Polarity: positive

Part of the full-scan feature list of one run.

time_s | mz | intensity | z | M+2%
91 | 745.498 | 6.5e5 | 1 | -
91 | 709.559 | 4.3e5 | - | -
91 | 746.196 | 3.4e5 | - | -
91 | 732.269 | 2.7e5 | - | -
91 | 724.524 | 2.5e5 | - | -
91 | 746.566 | 2.0e5 | - | -
91 | 720.549 | 1.9e5 | - | -
91 | 738.489 | 1.5e5 | - | -
91 | 736.536 | 1.2e5 | - | -
91 | 723.552 | 1.1e5 | - | -
91 | 713.451 | 1.0e5 | - | -
91 | 726.897 | 8.2e4 | - | -
93 | 765.575 | 3.7e6 | - | -
93 | 783.569 | 2.5e6 | - | -
93 | 758.466 | 1.5e6 | - | -
93 | 786.670 | 1.3e6 | - | -
93 | 766.532 | 1.2e6 | - | -
93 | 767.576 | 8.3e5 | - | -
94 | 789.616 | 2.1e6 | - | -
94 | 794.721 | 1.2e6 | - | -
94 | 782.719 | 9.5e5 | - | -
94 | 795.507 | 7.4e5 | - | -
94 | 764.315 | 7.3e5 | - | -
94 | 763.561 | 7.0e5 | - | -
94 | 775.666 | 6.8e5 | - | -
94 | 772.582 | 9.9e5 | - | -
94 | 782.283 | 9.2e5 | - | -
94 | 783.515 | 8.2e5 | - | -
94 | 768.443 | 6.2e5 | - | -
94 | 773.530 | 6.1e5 | - | -
95 | 769.630 | 1.1e6 | - | -
96 | 785.660 | 2.9e6 | - | -
96 | 784.240 | 1.6e6 | - | -
96 | 766.690 | 1.0e6 | - | -
96 | 797.527 | 8.1e5 | - | -
96 | 768.486 | 6.9e5 | - | -
96 | 771.646 | 2.7e6 | - | -
96 | 758.382 | 1.1e6 | - | -
96 | 762.559 | 9.5e5 | - | -
96 | 768.544 | 8.1e5 | - | -
